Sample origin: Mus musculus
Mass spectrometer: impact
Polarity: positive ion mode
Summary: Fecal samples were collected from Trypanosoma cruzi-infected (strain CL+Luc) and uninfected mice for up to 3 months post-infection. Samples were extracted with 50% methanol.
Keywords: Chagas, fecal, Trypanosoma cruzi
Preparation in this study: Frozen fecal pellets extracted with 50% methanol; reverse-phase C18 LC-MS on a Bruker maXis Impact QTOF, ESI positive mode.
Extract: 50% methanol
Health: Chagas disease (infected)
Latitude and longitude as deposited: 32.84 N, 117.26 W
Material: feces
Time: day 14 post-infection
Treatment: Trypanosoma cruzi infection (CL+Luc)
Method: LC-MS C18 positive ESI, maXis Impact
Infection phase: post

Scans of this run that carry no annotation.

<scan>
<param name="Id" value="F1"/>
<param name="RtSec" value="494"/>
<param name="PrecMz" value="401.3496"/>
<mz>81.0747 93.0745 95.0900 97.0694 98.0726 107.0894 109.0691 109.1051 110.0725 119.0895 121.1052 123.0845 123.1206 133.1052 135.1208 137.1358 145.1045 147.1203 149.1361 159.1205 161.1366 163.1158 163.1505 171.1203 173.1352 175.1515 177.1311 187.1510 253.1978 271.2082 281.2301 299.2397 365.3234 383.3330 384.3366 401.3436</mz>
<intensity>7.1 4.0 8.4 67.8 4.5 7.2 100.0 8.8 8.0 4.6 8.7 16.5 5.6 7.6 8.6 4.2 5.7 10.0 9.2 8.2 7.5 6.0 4.1 4.1 5.1 5.7 8.9 4.6 5.2 7.0 4.3 15.0 8.4 24.6 6.3 33.3</intensity>
</scan>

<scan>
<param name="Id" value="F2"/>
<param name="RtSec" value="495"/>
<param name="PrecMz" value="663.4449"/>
<mz>87.0491 115.0814 117.0954 137.1116 157.1229 175.1371 205.1067 233.1743 313.1983 347.2124 389.2520 433.2416 607.3641 608.3879 634.4286 634.9424 660.4222 661.4520</mz>
<intensity>34.7 64.4 100.0 65.7 33.0 56.2 33.5 48.3 39.3 35.1 37.6 62.0 46.7 32.2 69.4 38.0 45.9 71.9</intensity>
</scan>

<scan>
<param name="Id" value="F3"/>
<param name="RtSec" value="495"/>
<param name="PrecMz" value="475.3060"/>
<mz>161.1395 251.0497 252.0521 269.0627 307.1118 308.1170 325.1263 363.1736 364.1798 419.2356 473.3232</mz>
<intensity>5.2 75.7 9.5 4.4 100.0 13.9 4.3 95.7 23.5 10.5 5.9</intensity>
</scan>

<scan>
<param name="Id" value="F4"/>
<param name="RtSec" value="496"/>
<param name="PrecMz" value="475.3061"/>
<mz>147.1198 251.0490 252.0514 307.1115 308.1163 363.1726 364.1784 365.1820 419.2354 473.3405</mz>
<intensity>3.2 79.9 7.0 100.0 10.7 57.9 20.1 2.8 7.1 3.2</intensity>
</scan>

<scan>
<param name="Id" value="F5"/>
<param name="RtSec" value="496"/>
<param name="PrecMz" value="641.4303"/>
<mz>87.0489 99.0857 115.0783 117.0586 117.0949 157.1282 175.1356 233.1795 313.1959 361.2242 389.2147 389.2534 506.2982 535.3445 581.3803 581.7147 612.4235 612.9153</mz>
<intensity>34.7 46.8 52.8 38.2 100.0 33.0 78.1 54.9 33.5 36.0 70.0 58.8 33.0 34.3 42.5 44.6 50.6 53.2</intensity>
</scan>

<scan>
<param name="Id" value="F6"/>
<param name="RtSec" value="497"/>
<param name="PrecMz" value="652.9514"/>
<mz>117.0950 233.1760 255.1582 313.1997 433.2459 549.3267 596.0648 596.3962 596.7186 607.3717 649.4050 650.0786 650.4098 650.7443</mz>
<intensity>100.0 49.0 36.5 50.9 37.5 43.8 37.5 41.8 37.5 39.9 67.8 68.7 68.7 48.5</intensity>
</scan>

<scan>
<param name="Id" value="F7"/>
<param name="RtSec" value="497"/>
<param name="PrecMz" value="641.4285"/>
<mz>99.0864 108.0900 117.0952 131.0771 157.1076 157.1278 175.1356 233.1773 313.2003 331.1761 332.0980 389.2187 447.2738 505.2943 506.3080 542.2542 612.4222 612.9203 613.4211 613.9124 621.3893 639.4014</mz>
<intensity>42.2 36.2 100.0 50.9 41.6 38.0 34.4 24.5 35.6 26.9 24.3 44.3 45.5 30.5 25.2 35.3 71.9 94.9 31.5 31.1 40.1 23.1</intensity>
</scan>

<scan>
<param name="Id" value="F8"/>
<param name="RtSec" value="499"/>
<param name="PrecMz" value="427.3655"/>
<mz>109.1054 135.0828 135.1214 137.0989 139.0806 145.1045 149.1001 151.0793 159.1198 163.1165 165.0941 166.0974 175.1134 177.0943 177.1314 187.1159 189.0942 189.1297 191.1098 192.1130 201.1324 203.1082 204.1538 205.1263 206.1306 219.1415 231.1408 247.0986 427.3639</mz>
<intensity>2.8 2.3 2.3 7.0 2.1 2.1 13.5 2.3 2.2 8.6 100.0 14.1 2.3 11.2 2.6 2.8 3.1 2.5 12.2 2.5 2.9 8.2 2.1 16.3 2.7 6.3 5.3 2.0 3.7</intensity>
</scan>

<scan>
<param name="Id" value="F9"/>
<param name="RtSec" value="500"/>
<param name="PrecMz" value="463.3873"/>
<mz>69.0758 83.0899 95.0908 97.1056 109.1054 111.1203 137.0993 139.0786 149.1003 163.1153 165.0948 166.0985 175.1151 177.0944 177.1307 179.1108 187.1152 189.0954 189.1322 191.1092 201.1304 203.1112 203.1439 205.1254 206.1283 217.1245 219.1404 231.1404 245.1563 275.2008 289.2189 301.2176 345.2814 399.3321 427.3589 428.3626</mz>
<intensity>2.1 3.2 2.5 3.2 2.6 2.6 3.3 2.6 11.0 9.5 100.0 14.9 4.2 14.5 2.0 2.6 2.8 3.7 2.6 11.4 2.8 9.5 2.2 19.8 4.3 3.5 6.3 8.6 2.8 2.0 2.6 2.4 3.0 2.5 21.6 8.0</intensity>
</scan>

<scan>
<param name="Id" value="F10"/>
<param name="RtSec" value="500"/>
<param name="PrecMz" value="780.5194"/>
<mz>87.0492 99.0850 108.0917 115.0785 117.0953 131.0784 133.0889 137.1109 157.1265 175.1039 175.1364 176.1415 180.0918 186.1280 233.1801 291.2228 313.2030 331.2111 349.1855 371.2399 377.1768 389.2540 390.2611 429.2802 447.2976 485.3616 493.2589 505.3322 551.3044 581.3510 609.3520 621.4123 667.3831 725.4409 751.4988 755.4745</mz>
<intensity>26.5 22.5 22.9 38.1 100.0 15.5 12.5 18.3 27.6 11.3 82.1 14.2 17.8 28.4 16.2 16.8 15.6 13.0 12.5 27.5 18.8 21.6 12.1 17.8 23.4 20.8 13.7 13.0 14.3 18.4 15.3 13.2 25.7 14.6 12.1 23.6</intensity>
</scan>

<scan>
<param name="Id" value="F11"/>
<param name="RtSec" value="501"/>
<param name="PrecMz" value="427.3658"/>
<mz>69.0723 81.0752 83.0900 95.0900 97.1055 109.1062 135.0832 137.0993 145.1076 149.1001 151.0803 159.1206 163.1157 165.0946 166.0983 173.1342 175.1140 177.0944 177.1301 187.1163 188.1216 189.0937 189.1323 190.1008 191.1107 201.1311 203.1104 203.1461 205.1264 206.1295 217.1258 219.1409 231.1395 233.1551 427.3596</mz>
<intensity>2.3 2.8 2.6 3.3 2.4 3.4 2.7 6.2 3.0 10.8 2.5 3.1 11.5 100.0 12.1 2.7 5.0 13.7 3.9 2.8 2.0 5.2 3.0 2.2 13.8 2.8 7.9 2.2 16.2 4.7 5.0 2.9 3.2 2.3 4.5</intensity>
</scan>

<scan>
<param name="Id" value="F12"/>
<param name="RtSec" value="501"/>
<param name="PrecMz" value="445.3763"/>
<mz>83.0922 109.0704 135.0826 137.0996 149.0984 165.0942 166.0962 171.1197 175.1129 177.0943 185.1361 189.0953 191.1062 203.1093 203.1497 205.1261 216.1184 219.1425 231.1423 345.2858 427.3522 428.3661</mz>
<intensity>5.8 6.2 4.3 4.6 12.1 100.0 14.4 5.9 7.7 12.7 6.4 6.1 9.4 11.2 4.2 22.5 5.3 9.0 4.8 5.7 8.5 5.0</intensity>
</scan>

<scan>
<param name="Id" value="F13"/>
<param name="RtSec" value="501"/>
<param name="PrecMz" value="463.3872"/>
<mz>83.0907 95.0907 97.1056 123.1213 137.1015 139.0773 149.0996 163.1165 165.0948 166.0986 175.1160 177.0948 179.1123 187.1166 189.0949 189.1313 191.1108 203.1090 203.1490 204.1150 205.1257 206.1313 217.1262 219.1436 231.1402 232.1443 245.1560 247.1736 289.2172 299.0674 303.2344 345.2857 359.3001 399.3326 427.3577 428.3596</mz>
<intensity>3.1 2.7 3.7 3.8 3.6 3.9 13.0 8.2 100.0 13.2 3.4 12.4 2.4 4.2 3.8 3.3 10.3 7.6 3.6 3.8 19.5 4.3 5.2 6.1 7.8 2.3 2.4 3.5 2.3 3.2 2.7 2.9 2.3 3.2 22.9 7.0</intensity>
</scan>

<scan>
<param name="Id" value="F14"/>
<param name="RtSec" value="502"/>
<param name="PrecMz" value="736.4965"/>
<mz>81.0350 87.0480 99.0851 103.0421 108.0894 115.0800 117.0958 131.0738 133.0885 157.1256 175.1368 186.1273 233.1773 273.2057 313.2025 331.2157 347.1711 351.2302 371.2408 389.2556 405.2150 409.2692 438.2910 447.2962 463.2509 467.3150 496.3298 505.3380 579.3362 603.4006 637.3755 679.4452 695.4281 699.4875 707.4791 708.4908</mz>
<intensity>12.5 22.3 41.3 27.3 55.2 28.9 100.0 15.4 13.1 64.7 75.4 23.8 37.7 12.0 29.3 16.2 20.3 11.6 22.3 20.1 17.6 15.8 24.4 39.5 13.1 15.4 14.6 17.2 16.7 14.6 25.8 12.0 13.7 18.9 14.5 11.9</intensity>
</scan>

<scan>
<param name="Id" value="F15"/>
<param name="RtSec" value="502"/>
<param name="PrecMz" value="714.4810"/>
<mz>79.0704 87.0473 99.0836 103.0437 108.0906 115.0787 117.0939 133.0931 137.1109 157.1098 157.1235 166.1326 175.1366 186.1283 205.1099 233.1793 291.2209 306.2840 313.2058 361.1839 371.2442 389.2487 419.2246 447.2959 477.2683 535.3185 593.3549 651.3932 685.4597 686.4700 709.4276</mz>
<intensity>13.4 39.7 27.1 32.2 76.9 60.3 100.0 14.2 18.5 24.5 40.3 11.2 88.1 25.2 15.6 41.6 13.9 32.6 11.5 16.5 11.7 16.4 24.6 28.2 23.7 11.1 24.6 22.3 37.1 18.8 21.1</intensity>
</scan>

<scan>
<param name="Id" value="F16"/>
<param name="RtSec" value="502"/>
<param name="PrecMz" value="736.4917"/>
<mz>87.0484 99.0837 103.0425 108.0891 115.0799 117.0930 131.0734 133.0889 157.1073 157.1254 163.1017 175.1359 176.1409 186.1269 233.1789 293.1636 347.1671 371.2513 389.2503 405.2091 409.7715 438.2896 438.7945 447.2978 467.3141 496.8430 525.3539 554.3732 579.3358 583.3938 609.3852 621.4204 637.3738 695.4177 707.9762 708.4808</mz>
<intensity>22.9 34.3 25.5 25.5 41.9 100.0 46.4 31.9 47.1 35.1 23.0 85.8 21.9 43.6 57.4 16.7 16.4 20.7 33.3 32.0 16.9 24.6 16.7 56.2 19.1 22.0 17.4 21.2 16.2 19.4 16.2 16.5 18.1 23.0 21.0 18.3</intensity>
</scan>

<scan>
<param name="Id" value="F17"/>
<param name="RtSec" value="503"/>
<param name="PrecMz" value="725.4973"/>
<mz>87.0493 99.0848 101.1009 103.0430 108.0892 115.0785 117.0963 133.0895 137.1117 157.1254 173.1198 175.1368 191.0957 233.1779 249.1357 289.1279 306.2816 347.1668 389.2501 405.2133 463.2527 464.2583 521.2994 579.3387 637.3741 638.3826 664.4343 685.9517 692.4590 695.4216 696.4205 721.9553 722.4575 722.9623 723.4651 723.8002</mz>
<intensity>21.7 12.4 10.9 33.7 12.2 31.0 100.0 16.8 15.8 41.4 17.3 53.9 15.9 58.3 14.2 14.7 13.1 16.9 11.1 37.8 17.1 15.1 15.5 14.9 17.0 13.3 14.3 10.8 13.6 27.4 26.1 29.5 39.3 35.1 64.6 47.1</intensity>
</scan>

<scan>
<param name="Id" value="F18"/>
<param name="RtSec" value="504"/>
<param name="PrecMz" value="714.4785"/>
<mz>59.0542 87.0481 99.0837 103.0804 108.0899 115.0799 117.0952 133.0891 137.1123 147.0722 157.1277 163.0993 175.1378 186.1272 215.1658 233.1762 291.2177 306.2784 361.1855 389.2572 419.2235 447.2935 477.2737 535.3109 536.3383 563.3607 593.3516 651.3920 685.4651 685.9596 709.4406</mz>
<intensity>15.0 27.2 32.4 15.0 25.2 35.3 100.0 15.7 23.3 17.1 18.5 21.2 61.4 24.0 13.1 39.1 13.8 31.7 27.1 26.6 24.6 30.9 27.1 38.1 14.0 15.2 15.2 33.6 14.8 14.0 18.3</intensity>
</scan>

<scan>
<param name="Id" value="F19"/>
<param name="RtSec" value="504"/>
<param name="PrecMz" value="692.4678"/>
<mz>87.0490 99.0843 101.0658 103.0428 108.0897 115.0811 117.0953 137.1089 157.1249 166.1371 175.1352 176.1390 186.1240 233.1775 255.1624 291.2194 331.2134 367.2698 375.2014 389.2583 433.2482 447.3041 491.2787 505.3326 549.3289 607.3706 630.7480 631.0905 663.4667 663.9486 664.4658 665.4127</mz>
<intensity>31.8 29.3 12.7 22.5 44.9 39.7 100.0 15.8 19.0 12.0 30.4 10.4 14.2 34.4 15.4 18.5 14.8 12.2 22.1 22.5 23.0 11.9 16.9 12.4 14.3 13.1 13.4 14.0 23.0 17.9 11.0 28.6</intensity>
</scan>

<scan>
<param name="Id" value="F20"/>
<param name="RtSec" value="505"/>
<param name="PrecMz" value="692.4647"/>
<mz>87.0482 97.0712 99.0834 103.0421 115.0796 117.0959 132.0783 137.1102 157.1273 161.0839 175.1362 177.1172 233.1774 255.1568 313.2072 331.2090 371.2474 375.2007 389.2458 433.2398 447.2834 491.2793 505.3419 549.3256 630.7546 634.7589 635.0910 663.4532 663.9556 665.4037 679.4527</mz>
<intensity>38.4 15.1 31.2 15.6 24.1 100.0 14.7 20.1 43.1 16.3 54.2 15.4 31.7 14.7 18.9 21.3 13.7 14.9 33.6 28.6 19.2 23.9 19.6 27.5 18.9 19.9 34.6 34.8 38.1 14.7 13.2</intensity>
</scan>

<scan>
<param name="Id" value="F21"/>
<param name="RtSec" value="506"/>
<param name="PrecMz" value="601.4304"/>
<mz>87.0487 89.0647 99.0846 103.0427 117.0959 118.0982 133.0891 140.0708 157.1279 175.1358 176.1363 233.1801 313.2005 329.2030 331.2129 371.2422 389.2551 390.2532 397.2336 429.2896 445.2786 447.2935 448.3019 505.3351 506.3409 525.2960 563.3798 564.3687 583.3414 599.4301</mz>
<intensity>41.0 20.2 49.7 17.0 74.7 23.4 26.2 24.8 22.6 33.1 21.6 31.7 24.6 16.0 54.5 18.6 85.9 15.6 16.8 23.8 23.4 100.0 47.5 90.1 17.8 24.2 82.6 17.8 24.0 26.9</intensity>
</scan>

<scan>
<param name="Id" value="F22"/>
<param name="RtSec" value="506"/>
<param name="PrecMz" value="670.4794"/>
<mz>87.0491 99.0841 108.0894 115.0785 117.0953 132.1047 137.1132 175.1362 233.1797 331.2154 485.3643 615.7603 641.4347 667.4875</mz>
<intensity>83.5 36.7 63.1 40.1 100.0 17.4 24.5 49.5 20.9 18.1 19.0 19.0 18.1 19.5</intensity>
</scan>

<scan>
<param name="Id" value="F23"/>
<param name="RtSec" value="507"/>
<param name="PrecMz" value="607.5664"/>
<mz>95.0898 109.1055 111.1214 121.1057 123.1210 135.1211 137.1365 147.1206 149.1367 151.1521 161.1361 163.1514 175.1528 177.1673 179.1837 189.1681 191.1835 203.1828 205.1982 215.1827 217.1976 219.2155 229.1983 233.2303 243.2136 245.2291 257.2294 259.2449 273.2616 285.2608 286.2632 287.2757 367.3365 369.3548 370.3575 371.3635</mz>
<intensity>6.6 9.3 3.7 6.9 8.2 11.0 6.9 3.7 15.2 5.3 5.3 8.6 6.6 6.4 8.2 11.5 6.4 11.3 10.0 7.4 8.1 4.0 5.1 3.6 10.2 3.7 15.2 6.3 5.0 13.8 3.7 5.3 3.6 100.0 30.5 5.2</intensity>
</scan>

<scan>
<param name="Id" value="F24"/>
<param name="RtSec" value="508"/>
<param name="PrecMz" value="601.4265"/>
<mz>87.0487 89.0656 99.0855 117.0949 133.0895 157.1244 175.1373 257.2341 313.2030 389.2587 447.2926 505.3372 563.3802 564.3948 583.3395 599.3933 599.6940</mz>
<intensity>75.1 40.8 57.1 90.0 72.7 57.8 73.4 34.9 47.4 45.7 100.0 88.6 39.4 31.1 31.8 44.3 38.4</intensity>
</scan>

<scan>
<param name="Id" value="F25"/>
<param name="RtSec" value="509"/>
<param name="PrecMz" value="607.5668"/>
<mz>108.0908 109.1045 115.0778 117.0936 121.1041 123.1212 125.1369 135.1210 149.1383 151.1531 161.1374 163.1513 175.1416 177.1699 179.1812 189.1681 201.1672 203.1807 205.1981 215.1813 217.1941 229.1998 233.2368 243.2111 257.2302 259.2428 273.2626 285.2611 367.3411 369.3531 370.3572 371.3646 447.2912 547.0421 563.3763 605.3513</mz>
<intensity>5.6 15.6 7.2 7.3 9.8 9.9 5.9 11.8 9.6 6.7 5.7 10.7 5.2 9.0 16.9 6.1 5.5 7.0 8.6 9.6 8.0 7.1 5.8 8.9 14.2 7.8 5.8 13.7 5.6 100.0 21.3 5.0 6.2 5.1 4.8 8.0</intensity>
</scan>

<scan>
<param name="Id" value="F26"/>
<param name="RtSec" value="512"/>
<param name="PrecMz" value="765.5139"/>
<mz>87.0500 89.0646 99.0833 101.1005 103.0441 108.0906 115.0795 117.0940 131.0753 133.0885 137.1105 157.1080 157.1264 158.1322 163.0991 165.0846 175.1366 177.1167 186.1267 215.1621 233.1789 234.1811 313.2043 331.2104 389.2539 447.2982 463.2496 505.3344 521.2921 563.3722 579.3436 637.3706 667.4335 695.4202 736.9965 753.4662</mz>
<intensity>25.7 13.3 20.5 14.0 28.3 45.9 33.4 100.0 17.4 21.5 27.1 31.5 52.0 17.3 13.5 13.5 69.7 14.6 14.6 16.7 44.2 14.2 18.0 13.4 39.5 33.8 14.9 24.8 15.3 23.0 20.6 15.2 12.6 26.5 14.5 21.5</intensity>
</scan>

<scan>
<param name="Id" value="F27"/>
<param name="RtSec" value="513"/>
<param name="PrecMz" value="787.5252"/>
<mz>87.0488 89.0637 99.0841 101.0998 108.0912 115.0795 117.0960 133.0893 137.1069 157.1248 175.1364 177.1145 186.1268 233.1782 235.1239 291.2176 313.1975 331.2075 354.0885 389.2198 389.2541 390.2516 391.1879 421.2422 424.2759 447.2848 448.2963 449.2400 505.3324 511.3454 623.3633 651.4106 681.3938 711.4579 739.4537 769.4846</mz>
<intensity>26.8 18.6 32.3 13.5 19.1 19.9 97.3 29.8 15.4 43.3 100.0 16.2 35.3 63.6 15.4 17.1 30.6 18.7 15.7 18.9 37.8 14.0 16.7 16.1 19.6 38.6 14.0 29.3 17.9 17.1 19.6 15.2 20.4 14.2 20.1 16.2</intensity>
</scan>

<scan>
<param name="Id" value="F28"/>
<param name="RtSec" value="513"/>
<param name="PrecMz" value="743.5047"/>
<mz>87.0482 99.0846 103.0448 108.0895 115.0794 117.0948 133.0891 137.1109 147.0678 157.1083 157.1257 158.1274 166.1312 175.1375 186.1281 215.1642 233.1775 291.2213 313.2112 331.2100 371.2379 389.2546 419.2259 438.2809 447.2960 477.2690 505.3439 535.3187 621.4231 651.3899 652.4152 679.4569 709.4305 714.4854 740.4943 741.1026</mz>
<intensity>56.2 47.7 31.8 65.6 43.9 94.2 16.7 45.5 25.1 31.3 65.4 16.0 20.7 100.0 34.9 16.8 62.3 20.7 21.0 16.2 29.0 40.1 17.1 16.7 28.7 24.0 17.4 26.3 19.8 35.8 16.5 17.4 25.5 22.9 17.3 23.8</intensity>
</scan>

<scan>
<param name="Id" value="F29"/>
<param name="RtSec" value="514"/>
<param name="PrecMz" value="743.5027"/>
<mz>87.0485 99.0834 103.0428 108.0893 115.0785 117.0945 119.0766 133.0876 137.1111 147.0697 157.1234 159.1439 175.1355 177.1187 233.1800 291.2163 313.1996 361.1853 371.2411 380.2548 389.2556 447.2932 448.2988 477.2693 505.3407 535.3121 563.3771 593.3539 594.3573 651.4012 709.4342 714.4795 714.9854 737.5010</mz>
<intensity>39.8 33.4 24.4 51.7 23.6 100.0 12.2 14.0 26.7 12.2 31.8 11.1 62.1 19.2 43.5 12.3 15.3 14.9 12.9 11.0 22.5 27.9 13.1 17.0 25.1 20.0 15.5 20.4 14.0 20.4 15.8 23.2 11.8 11.0</intensity>
</scan>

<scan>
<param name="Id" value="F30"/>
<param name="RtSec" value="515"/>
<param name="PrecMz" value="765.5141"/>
<mz>87.0501 99.0840 103.0420 108.0898 115.0796 117.0960 131.0752 133.0894 137.1109 157.1079 157.1249 175.1367 233.1783 255.1597 331.2094 389.2439 447.2972 505.3366 563.3759 579.3287 609.3870 619.3931 637.3854 667.4288 695.4285 725.4371 725.4786 728.4948 736.4883 736.9937 762.5011 763.5057</mz>
<intensity>22.6 28.6 16.1 22.8 38.1 81.2 28.8 40.7 24.0 26.8 51.0 100.0 53.6 28.0 16.9 21.2 35.9 25.0 30.8 42.7 34.5 15.1 19.7 25.4 16.5 21.0 22.4 36.5 21.2 15.3 20.0 20.0</intensity>
</scan>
